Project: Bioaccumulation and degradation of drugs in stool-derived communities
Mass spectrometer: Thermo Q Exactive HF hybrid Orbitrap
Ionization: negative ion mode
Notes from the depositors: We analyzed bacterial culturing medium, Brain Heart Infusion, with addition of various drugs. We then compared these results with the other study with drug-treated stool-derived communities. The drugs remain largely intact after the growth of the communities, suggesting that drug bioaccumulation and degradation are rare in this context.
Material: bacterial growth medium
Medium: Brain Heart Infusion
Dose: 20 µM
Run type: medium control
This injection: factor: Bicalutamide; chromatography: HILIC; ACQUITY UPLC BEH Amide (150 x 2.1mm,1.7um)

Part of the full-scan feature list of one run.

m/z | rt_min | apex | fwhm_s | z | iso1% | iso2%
204.070 | 0.62 | 2.8e5 | 7 | - | - | -
128.071 | 0.62 | 2.5e5 | 9 | - | - | -
283.166 | 0.62 | 2.4e5 | 8 | - | - | -
108.045 | 0.62 | 2.4e5 | 6 | - | - | -
245.096 | 0.62 | 2.4e5 | 4 | - | - | -
185.962 | 0.62 | 2.2e5 | 3 | - | - | -
212.038 | 0.62 | 2.1e5 | 5 | - | - | -
241.029 | 0.62 | 2.1e5 | 5 | - | - | -
295.130 | 0.62 | 1.5e5 | 6 | - | - | -
303.139 | 0.62 | 1.5e5 | 3 | - | - | -
180.899 | 0.62 | 1.4e5 | 5 | - | - | -
205.035 | 0.62 | 1.4e5 | 3 | - | - | -
246.044 | 0.62 | 1.4e5 | 4 | - | - | -
286.141 | 0.62 | 1.4e5 | 8 | - | - | -
202.965 | 0.63 | 4.7e5 | 3 | - | - | -
198.077 | 0.63 | 3.0e5 | 8 | - | - | -
306.119 | 0.63 | 2.7e5 | 6 | - | - | -
216.124 | 0.63 | 2.4e5 | 10 | - | - | -
286.091 | 0.63 | 2.0e5 | 4 | - | - | -
168.066 | 0.63 | 1.8e5 | 6 | - | - | -
182.082 | 0.63 | 1.4e5 | 11 | - | - | -
125.024 | 0.63 | 4.3e5 | 5 | - | - | -
78.985 | 0.63 | 2.8e5 | 5 | - | - | -
288.109 | 0.63 | 2.6e5 | 3 | - | - | -
240.086 | 0.63 | 2.0e5 | 5 | - | - | -
318.029 | 0.63 | 1.4e5 | 3 | - | - | -
189.858 | 0.64 | 1.1e6 | 8 | - | - | -
257.075 | 0.64 | 2.5e5 | 3 | - | - | -
293.097 | 0.64 | 2.2e5 | 6 | - | - | -
445.194 | 0.64 | 2.0e5 | 3 | - | - | -
208.856 | 0.64 | 1.9e5 | 8 | - | - | -
139.051 | 0.65 | 8.2e5 | 4 | - | - | -
144.045 | 0.65 | 7.9e5 | 5 | - | - | -
178.965 | 0.65 | 3.9e5 | 3 | - | - | -
411.131 | 0.65 | 3.4e5 | 7 | - | - | -
394.141 | 0.65 | 2.5e5 | 3 | - | - | -
352.009 | 0.65 | 2.5e5 | 3 | - | - | -
191.855 | 0.65 | 1.9e5 | 6 | - | - | -
111.957 | 0.65 | 1.7e5 | 7 | - | - | -
139.039 | 0.65 | 1.7e5 | 5 | - | - | -
404.105 | 0.65 | 1.7e5 | 8 | - | - | -
366.134 | 0.65 | 1.3e5 | 3 | - | - | -
320.146 | 0.65 | 1.5e6 | 4 | - | - | -
334.162 | 0.65 | 5.8e5 | 4 | 1 | 15 | -
492.050 | 0.65 | 5.0e5 | 6 | 1 | 20 | -
366.152 | 0.65 | 4.1e5 | 6 | - | - | -
235.093 | 0.65 | 3.8e5 | 3 | - | - | -
349.137 | 0.65 | 2.9e5 | 3 | - | - | -
172.055 | 0.65 | 2.5e5 | 3 | - | - | -
334.126 | 0.65 | 1.7e5 | 5 | - | - | -
322.105 | 0.65 | 1.4e5 | 4 | - | - | -
263.850 | 0.66 | 3.1e5 | 5 | - | - | -
170.884 | 0.66 | 2.8e5 | 5 | - | - | -
141.867 | 0.66 | 2.2e5 | 5 | - | - | -
255.822 | 0.66 | 1.9e5 | 7 | - | - | -
215.880 | 0.66 | 1.8e5 | 5 | - | - | -
110.936 | 0.66 | 1.8e5 | 5 | - | - | -
364.173 | 0.66 | 1.6e5 | 4 | - | - | -
140.071 | 0.66 | 1.5e5 | 12 | - | - | -
231.943 | 0.66 | 1.3e5 | 5 | - | - | -
214.822 | 0.66 | 1.3e5 | 5 | - | - | -
145.050 | 0.67 | 1.0e6 | 3 | - | - | -
290.869 | 0.67 | 5.9e5 | 5 | - | - | -
195.935 | 0.67 | 5.0e5 | 5 | - | - | -
186.897 | 0.67 | 2.7e5 | 6 | - | - | -
249.922 | 0.67 | 1.5e5 | 5 | - | - | -
131.034 | 0.67 | 1.3e6 | 3 | - | - | -
245.895 | 0.67 | 3.2e5 | 5 | - | - | -
162.939 | 0.67 | 2.5e5 | 6 | - | - | -
292.896 | 0.67 | 2.0e5 | 5 | - | - | -
141.055 | 0.67 | 2.0e5 | 3 | - | - | -
129.975 | 0.67 | 1.6e5 | 5 | - | - | -
167.931 | 0.67 | 1.5e5 | 7 | - | - | -
431.215 | 0.67 | 1.4e5 | 5 | - | - | -
122.893 | 0.68 | 2.8e5 | 5 | - | - | -
240.902 | 0.68 | 2.3e5 | 5 | - | - | -
213.916 | 0.68 | 2.1e5 | 5 | - | - | -
266.052 | 0.68 | 1.5e5 | 6 | - | - | -
102.985 | 0.69 | 5.9e5 | 4 | - | - | -
207.918 | 0.69 | 5.1e5 | 5 | - | - | -
224.909 | 0.69 | 4.7e5 | 5 | - | - | -
306.131 | 0.69 | 4.0e5 | 7 | - | - | -
103.919 | 0.69 | 2.8e5 | 5 | - | - | -
308.966 | 0.69 | 1.9e5 | 4 | - | - | -
257.819 | 0.69 | 1.8e5 | 7 | - | - | -
163.928 | 0.69 | 1.7e5 | 5 | - | - | -
171.030 | 0.69 | 1.3e5 | 3 | - | - | -
124.040 | 0.70 | 1.4e6 | 6 | 1 | 6 | -
248.922 | 0.70 | 1.1e6 | 6 | - | - | -
149.027 | 0.70 | 9.9e5 | 6 | - | - | -
168.886 | 0.70 | 7.8e5 | 5 | - | - | -
375.189 | 0.70 | 6.8e5 | 7 | - | - | -
264.088 | 0.70 | 6.1e5 | 5 | 1 | 17 | -
212.884 | 0.70 | 5.4e5 | 5 | - | - | -
349.116 | 0.70 | 3.1e5 | 5 | - | - | -
195.953 | 0.70 | 3.1e5 | 5 | - | - | -
121.076 | 0.70 | 2.9e5 | 3 | - | - | -
388.136 | 0.70 | 2.4e5 | 5 | - | - | -
184.007 | 0.70 | 2.1e5 | 5 | - | - | -
316.102 | 0.70 | 1.6e5 | 5 | - | - | -
253.046 | 0.70 | 1.6e5 | 4 | - | - | -
272.076 | 0.70 | 1.5e5 | 4 | - | - | -
149.912 | 0.70 | 1.5e5 | 5 | - | - | -
195.906 | 0.70 | 1.4e6 | 5 | - | - | -
239.067 | 0.70 | 1.3e6 | 2 | - | - | -
114.055 | 0.70 | 1.0e6 | 8 | - | - | -
239.904 | 0.70 | 1.0e6 | 5 | - | - | -
320.110 | 0.70 | 4.8e5 | 6 | - | - | -
232.028 | 0.70 | 4.1e5 | 5 | - | - | -
337.993 | 0.70 | 3.9e5 | 5 | - | - | -
153.019 | 0.70 | 3.2e5 | 4 | - | - | -
272.093 | 0.70 | 3.0e5 | 12 | - | - | -
227.140 | 0.70 | 2.5e5 | 5 | - | - | -
362.157 | 0.70 | 1.8e5 | 5 | - | - | -
351.918 | 0.70 | 1.5e5 | 5 | - | - | -
368.146 | 0.70 | 1.5e5 | 5 | - | - | -
360.142 | 0.70 | 1.4e5 | 6 | - | - | -
204.932 | 0.70 | 1.3e5 | 6 | - | - | -
221.078 | 0.71 | 4.1e5 | 4 | - | - | -
343.126 | 0.71 | 1.4e5 | 5 | - | - | -
265.104 | 0.72 | 8.6e5 | 5 | 1 | 14 | -
168.041 | 0.72 | 5.1e5 | 3 | - | - | -
269.078 | 0.72 | 2.8e5 | 5 | - | - | -
278.068 | 0.72 | 2.7e5 | 6 | - | - | -
126.055 | 0.72 | 2.2e5 | 4 | - | - | -
417.200 | 0.72 | 1.5e5 | 4 | - | - | -
82.953 | 0.72 | 1.0e6 | 3 | - | - | -
190.050 | 0.72 | 6.0e5 | 8 | - | - | -
352.118 | 0.72 | 1.9e5 | 7 | - | - | -
100.076 | 0.72 | 1.8e5 | 3 | - | - | -
243.060 | 0.72 | 1.8e5 | 5 | - | - | -
103.020 | 0.72 | 1.5e5 | 4 | - | - | -
174.001 | 0.72 | 1.5e5 | 2 | - | - | -
187.042 | 0.73 | 1.5e6 | 2 | - | - | -
188.949 | 0.73 | 9.5e5 | 3 | - | - | -
128.017 | 0.73 | 8.7e5 | 5 | - | - | -
175.061 | 0.73 | 5.8e5 | 8 | - | - | -
292.115 | 0.73 | 3.7e5 | 3 | - | - | -
320.074 | 0.73 | 3.3e5 | 4 | - | - | -
186.045 | 0.73 | 3.2e5 | 2 | - | - | -
405.199 | 0.73 | 2.8e5 | 5 | - | - | -
255.062 | 0.73 | 2.2e5 | 4 | - | - | -
179.001 | 0.73 | 2.2e5 | 8 | - | - | -
280.130 | 0.73 | 2.0e5 | 5 | - | - | -
102.055 | 0.73 | 2.0e5 | 2 | - | - | -
290.009 | 0.73 | 1.8e5 | 4 | - | - | -
242.093 | 0.73 | 1.7e5 | 8 | - | - | -
63.992 | 0.73 | 1.6e5 | 7 | - | - | -
232.975 | 0.73 | 1.6e5 | 2 | - | - | -
349.902 | 0.73 | 1.3e5 | 2 | - | - | -
289.121 | 0.73 | 1.3e5 | 8 | - | - | -
364.136 | 0.73 | 1.3e5 | 6 | - | - | -
68.995 | 0.74 | 1.5e6 | 7 | - | - | -
157.011 | 0.74 | 5.5e5 | 3 | - | - | -
216.056 | 0.74 | 5.4e5 | 3 | - | - | -
144.959 | 0.74 | 2.6e5 | 3 | - | - | -
190.017 | 0.74 | 2.5e5 | 8 | - | - | -
112.040 | 0.74 | 2.3e5 | 4 | - | - | -
256.065 | 0.74 | 1.6e5 | 5 | - | - | -
111.008 | 0.74 | 1.5e5 | 3 | - | - | -
99.008 | 0.74 | 1.5e5 | 5 | - | - | -
448.184 | 0.74 | 1.3e5 | 7 | - | - | -
218.013 | 0.74 | 9.8e5 | 3 | - | - | -
125.035 | 0.74 | 6.0e5 | 4 | - | - | -
209.066 | 0.74 | 5.6e5 | 3 | - | - | -
71.013 | 0.74 | 5.1e5 | 4 | - | - | -
184.097 | 0.74 | 4.1e5 | 4 | - | - | -
286.120 | 0.74 | 2.6e5 | 7 | - | - | -
246.078 | 0.74 | 2.3e5 | 7 | - | - | -
277.184 | 0.74 | 2.3e5 | 7 | - | - | -
197.093 | 0.74 | 1.7e5 | 6 | - | - | -
233.028 | 0.74 | 1.4e5 | 3 | - | - | -
254.013 | 0.74 | 1.3e5 | 4 | - | - | -
299.089 | 0.74 | 1.3e5 | 7 | - | - | -
119.034 | 0.75 | 1.3e6 | 4 | - | - | -
94.994 | 0.75 | 1.0e6 | 6 | - | - | -
131.034 | 0.75 | 1.0e6 | 2 | - | - | -
250.072 | 0.75 | 7.2e5 | 5 | 1 | 11 | -
527.252 | 0.75 | 4.6e5 | 4 | 1 | 31 | -
175.097 | 0.75 | 4.4e5 | 3 | - | - | -
155.011 | 0.75 | 4.0e5 | 4 | - | - | -
243.099 | 0.75 | 3.7e5 | 9 | - | - | -
268.060 | 0.75 | 3.0e5 | 3 | - | - | -
114.019 | 0.75 | 2.9e5 | 6 | - | - | -
332.125 | 0.75 | 2.6e5 | 6 | - | - | -
249.098 | 0.75 | 2.3e5 | 3 | - | - | -
91.054 | 0.75 | 2.0e5 | 5 | - | - | -
305.216 | 0.75 | 1.7e5 | 3 | - | - | -
291.200 | 0.75 | 1.6e5 | 9 | - | - | -
278.125 | 0.75 | 1.5e5 | 3 | - | - | -
231.068 | 0.75 | 1.5e5 | 3 | - | - | -
163.039 | 0.76 | 1.5e6 | 5 | 1 | 9 | -
246.067 | 0.76 | 5.1e5 | 3 | - | - | -
303.125 | 0.76 | 3.9e5 | 3 | - | - | -
342.172 | 0.76 | 2.4e5 | 3 | - | - | -
170.045 | 0.76 | 2.1e5 | 8 | - | - | -
385.188 | 0.76 | 1.4e5 | 4 | - | - | -
290.034 | 0.77 | 3.7e5 | 5 | - | - | -
386.198 | 0.77 | 2.2e5 | 3 | - | - | -
250.109 | 0.77 | 7.8e5 | 4 | 1 | 16 | -
127.000 | 0.77 | 3.3e5 | 8 | - | - | -
289.141 | 0.77 | 2.2e5 | 7 | - | - | -
180.066 | 0.78 | 9.9e5 | 25 | 1 | 14 | -
87.044 | 0.78 | 9.5e5 | 2 | - | - | -
245.093 | 0.78 | 6.3e5 | 3 | - | - | -
216.930 | 0.78 | 4.9e5 | 3 | - | - | -
147.026 | 0.78 | 3.1e5 | 4 | - | - | -
173.056 | 0.78 | 2.8e5 | 2 | - | - | -
145.031 | 0.78 | 1.7e5 | 5 | - | - | -
230.960 | 0.78 | 1.7e5 | 2 | - | - | -
209.093 | 0.78 | 1.5e5 | 5 | - | - | -
289.074 | 0.78 | 1.3e5 | 3 | - | - | -
134.865 | 0.78 | 1.3e5 | 7 | - | - | -
153.041 | 0.79 | 5.5e5 | 4 | - | - | -
411.103 | 0.79 | 4.5e5 | 3 | - | - | -
303.083 | 0.79 | 2.7e5 | 7 | - | - | -
237.041 | 0.79 | 2.7e5 | 5 | - | - | -
358.167 | 0.79 | 2.4e5 | 2 | - | - | -
213.124 | 0.79 | 1.5e5 | 6 | - | - | -
253.002 | 0.79 | 1.6e6 | 3 | 1 | 9 | -
138.055 | 0.79 | 3.9e5 | 13 | - | - | -
345.135 | 0.79 | 2.2e5 | 3 | - | - | -
293.055 | 0.79 | 1.7e5 | 4 | - | - | -
207.069 | 0.79 | 1.3e5 | 3 | - | - | -
232.119 | 0.80 | 6.9e5 | 3 | - | - | -
255.135 | 0.80 | 6.2e5 | 4 | - | - | -
283.007 | 0.80 | 4.0e5 | 5 | - | - | -
248.060 | 0.80 | 3.9e5 | 5 | - | - | -
156.029 | 0.80 | 3.7e5 | 2 | - | - | -
317.125 | 0.80 | 3.6e5 | 3 | - | - | -
496.283 | 0.80 | 2.9e5 | 4 | - | - | -
195.077 | 0.80 | 2.6e5 | 4 | - | - | -
169.017 | 0.80 | 2.6e5 | 4 | - | - | -
370.016 | 0.80 | 2.6e5 | 4 | - | - | -
491.251 | 0.80 | 2.4e5 | 4 | - | - | -
257.078 | 0.80 | 2.3e5 | 5 | - | - | -
274.093 | 0.80 | 2.2e5 | 3 | - | - | -
240.088 | 0.80 | 2.1e5 | 2 | - | - | -
184.078 | 0.80 | 2.0e5 | 6 | - | - | -
165.019 | 0.80 | 2.0e5 | 9 | - | - | -
355.020 | 0.80 | 1.8e5 | 29 | - | - | -
281.115 | 0.80 | 1.6e5 | 4 | - | - | -
439.256 | 0.80 | 1.6e5 | 5 | - | - | -
439.224 | 0.80 | 1.6e5 | 2 | - | - | -
311.125 | 0.80 | 1.3e5 | 4 | - | - | -
134.060 | 0.80 | 1.3e5 | 4 | - | - | -
309.101 | 0.81 | 1.2e6 | 4 | 1 | 13 | -
376.157 | 0.81 | 1.1e6 | 4 | 1 | 18 | -
301.141 | 0.81 | 9.2e5 | 5 | 1 | 12 | -
389.154 | 0.81 | 7.6e5 | 4 | 1 | 20 | -
329.013 | 0.81 | 6.6e5 | 5 | - | - | -
251.070 | 0.81 | 6.2e5 | 7 | - | - | -
201.088 | 0.81 | 5.9e5 | 4 | - | - | -
324.011 | 0.81 | 3.9e5 | 4 | - | - | -
366.166 | 0.81 | 3.8e5 | 2 | - | - | -
184.080 | 0.81 | 3.8e5 | 4 | - | - | -
197.056 | 0.81 | 3.8e5 | 3 | - | - | -
325.141 | 0.81 | 3.3e5 | 6 | - | - | -
467.097 | 0.81 | 3.3e5 | 3 | - | - | -
509.209 | 0.81 | 3.2e5 | 3 | - | - | -
157.014 | 0.81 | 3.0e5 | 4 | - | - | -
233.012 | 0.81 | 3.0e5 | 5 | - | - | -
441.168 | 0.81 | 2.6e5 | 4 | - | - | -
183.780 | 0.81 | 2.4e5 | 4 | - | - | -
182.388 | 0.81 | 2.4e5 | 5 | - | - | -
221.056 | 0.81 | 2.3e5 | 4 | - | - | -
394.198 | 0.81 | 2.1e5 | 4 | - | - | -
179.038 | 0.81 | 1.9e5 | 5 | - | - | -
427.225 | 0.81 | 1.7e5 | 3 | - | - | -
362.876 | 0.81 | 1.6e5 | 7 | - | - | -
245.049 | 0.81 | 1.5e5 | 5 | - | - | -
151.006 | 0.81 | 8.4e5 | 5 | - | - | -
219.059 | 0.81 | 6.3e5 | 4 | - | - | -
112.016 | 0.81 | 5.4e5 | 4 | - | - | -
362.141 | 0.81 | 4.4e5 | 3 | - | - | -
208.061 | 0.81 | 3.7e5 | 6 | - | - | -
297.075 | 0.81 | 3.5e5 | 4 | - | - | -
413.209 | 0.81 | 3.2e5 | 3 | - | - | -
157.050 | 0.81 | 3.2e5 | 3 | - | - | -
256.950 | 0.81 | 2.9e5 | 4 | - | - | -
420.182 | 0.81 | 2.4e5 | 4 | - | - | -
372.183 | 0.81 | 2.1e5 | 3 | - | - | -
260.078 | 0.81 | 2.1e5 | 4 | - | - | -
94.029 | 0.81 | 2.0e5 | 5 | - | - | -
187.061 | 0.81 | 1.9e5 | 5 | - | - | -
239.104 | 0.81 | 1.6e5 | 5 | - | - | -
538.294 | 0.81 | 1.6e5 | 4 | - | - | -
175.006 | 0.81 | 1.5e5 | 2 | - | - | -
285.182 | 0.81 | 1.4e5 | 5 | - | - | -
480.172 | 0.82 | 1.3e6 | 3 | 1 | 20 | -
331.156 | 0.82 | 8.4e5 | 2 | - | - | -
295.110 | 0.82 | 6.7e5 | 3 | - | - | -
227.089 | 0.82 | 3.8e5 | 4 | - | - | -
266.115 | 0.82 | 2.9e5 | 3 | - | - | -
269.151 | 0.82 | 2.9e5 | 7 | - | - | -
232.028 | 0.82 | 2.5e5 | 4 | - | - | -
133.050 | 0.82 | 2.1e5 | 7 | - | - | -
184.132 | 0.82 | 1.9e5 | 5 | - | - | -
152.071 | 0.82 | 1.9e5 | 4 | - | - | -
179.034 | 0.82 | 1.8e5 | 6 | - | - | -
193.054 | 0.82 | 1.6e5 | 7 | - | - | -
129.038 | 0.82 | 1.5e5 | 31 | - | - | -
272.114 | 0.82 | 1.5e5 | 7 | - | - | -
208.010 | 0.82 | 1.5e5 | 3 | - | - | -
216.087 | 0.83 | 1.5e6 | 7 | 1 | 11 | -
84.950 | 0.83 | 9.0e5 | 8 | - | - | -
374.144 | 0.83 | 7.8e5 | 4 | 1 | 24 | -
243.135 | 0.83 | 7.6e5 | 5 | 1 | 16 | -
328.157 | 0.83 | 6.0e5 | 3 | - | - | -
424.225 | 0.83 | 3.8e5 | 3 | - | - | -
171.029 | 0.83 | 2.6e5 | 5 | - | - | -
154.050 | 0.83 | 2.1e5 | 6 | - | - | -
263.035 | 0.83 | 2.1e5 | 5 | - | - | -
228.087 | 0.83 | 2.0e5 | 5 | - | - | -
220.062 | 0.83 | 1.9e5 | 4 | - | - | -
354.081 | 0.83 | 1.8e5 | 3 | - | - | -
453.272 | 0.83 | 1.6e5 | 4 | - | - | -
72.774 | 0.83 | 1.5e5 | 4 | - | - | -
211.016 | 0.83 | 1.5e5 | 3 | - | - | -
208.957 | 0.83 | 1.4e5 | 8 | - | - | -
110.691 | 0.83 | 1.3e5 | 2 | - | - | -
229.119 | 0.83 | 1.2e6 | 9 | 1 | 10 | -
425.209 | 0.83 | 5.6e5 | 5 | - | - | -
410.210 | 0.83 | 3.7e5 | 3 | - | - | -
200.056 | 0.83 | 3.5e5 | 3 | - | - | -
246.991 | 0.83 | 3.5e5 | 3 | - | - | -
226.018 | 0.83 | 3.0e5 | 8 | - | - | -
112.963 | 0.83 | 2.6e5 | 7 | - | - | -
168.066 | 0.83 | 2.4e5 | 7 | - | - | -
271.166 | 0.83 | 2.3e5 | 5 | - | - | -
316.120 | 0.83 | 2.2e5 | 4 | - | - | -
149.024 | 0.83 | 2.1e5 | 6 | - | - | -
229.083 | 0.83 | 2.1e5 | 5 | - | - | -
239.997 | 0.83 | 2.0e5 | 6 | - | - | -
215.053 | 0.83 | 2.0e5 | 2 | - | - | -
119.036 | 0.83 | 1.9e5 | 2 | - | - | -
447.192 | 0.83 | 1.8e5 | 4 | - | - | -
132.867 | 0.83 | 1.8e5 | 12 | - | - | -
335.127 | 0.83 | 1.7e5 | 5 | - | - | -
246.044 | 0.83 | 1.7e5 | 3 | - | - | -
72.775 | 0.83 | 1.6e5 | 4 | - | - | -
282.019 | 0.83 | 1.4e5 | 3 | - | - | -
446.292 | 0.83 | 1.4e5 | 5 | - | - | -
425.173 | 0.84 | 8.5e5 | 3 | 1 | 19 | -
194.045 | 0.84 | 5.2e5 | 5 | - | - | -
173.062 | 0.84 | 3.8e5 | 5 | - | - | -
357.167 | 0.84 | 3.4e5 | 9 | - | - | -
247.109 | 0.84 | 2.4e5 | 3 | - | - | -
397.119 | 0.84 | 2.3e5 | 2 | - | - | -
456.194 | 0.84 | 2.0e5 | 2 | - | - | -
321.110 | 0.84 | 1.9e5 | 4 | - | - | -
242.067 | 0.84 | 1.7e5 | 2 | - | - | -
218.997 | 0.84 | 1.7e5 | 5 | - | - | -
286.177 | 0.84 | 1.7e5 | 5 | - | - | -
281.025 | 0.84 | 1.5e5 | 13 | - | - | -
172.991 | 0.84 | 1.4e5 | 3 | - | - | -
115.039 | 0.85 | 1.3e6 | 7 | - | - | -
342.204 | 0.85 | 1.1e6 | 6 | 1 | 21 | -
231.077 | 0.85 | 8.7e5 | 6 | 1 | 22 | -
254.067 | 0.85 | 6.6e5 | 3 | - | - | -
194.996 | 0.85 | 6.3e5 | 7 | - | - | -
148.043 | 0.85 | 3.3e5 | 15 | - | - | -
215.067 | 0.85 | 3.1e5 | 3 | - | - | -
303.099 | 0.85 | 3.0e5 | 6 | - | - | -
217.065 | 0.85 | 2.5e5 | 3 | - | - | -
315.922 | 0.85 | 1.9e5 | 7 | - | - | -
444.156 | 0.85 | 1.8e5 | 2 | - | - | -
290.107 | 0.85 | 1.7e5 | 9 | - | - | -
155.001 | 0.85 | 1.7e5 | 3 | - | - | -
297.109 | 0.85 | 1.5e5 | 5 | - | - | -
391.184 | 0.85 | 1.4e5 | 6 | - | - | -
283.130 | 0.85 | 7.3e5 | 12 | - | - | -
262.096 | 0.85 | 4.0e5 | 3 | - | - | -
186.077 | 0.85 | 3.9e5 | 9 | - | - | -
279.057 | 0.85 | 3.1e5 | 6 | - | - | -
102.019 | 0.85 | 2.5e5 | 6 | - | - | -
143.046 | 0.85 | 2.3e5 | 5 | - | - | -
199.072 | 0.85 | 2.0e5 | 7 | - | - | -
467.081 | 0.85 | 1.9e5 | 4 | - | - | -
117.928 | 0.85 | 1.5e5 | 5 | - | - | -
153.066 | 0.85 | 1.4e5 | 8 | - | - | -
325.120 | 0.86 | 1.2e6 | 3 | 1 | 21 | -
134.046 | 0.86 | 7.9e5 | 6 | - | - | -
332.059 | 0.86 | 7.0e5 | 6 | - | - | -
389.052 | 0.86 | 5.9e5 | 7 | 1 | 19 | -
182.045 | 0.86 | 5.7e5 | 8 | - | - | -
257.067 | 0.86 | 4.2e5 | 9 | - | - | -
296.082 | 0.86 | 4.2e5 | 4 | - | - | -
304.079 | 0.86 | 3.7e5 | 6 | - | - | -
288.109 | 0.86 | 3.2e5 | 10 | - | - | -
75.008 | 0.86 | 3.2e5 | 9 | - | - | -
237.088 | 0.86 | 2.5e5 | 4 | - | - | -
334.056 | 0.86 | 2.4e5 | 5 | - | - | -
601.159 | 0.86 | 2.3e5 | 5 | - | - | -
355.207 | 0.86 | 2.2e5 | 6 | - | - | -
432.145 | 0.86 | 2.2e5 | 3 | - | - | -
304.048 | 0.86 | 1.7e5 | 5 | - | - | -
89.004 | 0.86 | 1.7e5 | 5 | - | - | -
79.956 | 0.86 | 1.7e5 | 6 | - | - | -
234.061 | 0.86 | 1.6e5 | 2 | - | - | -
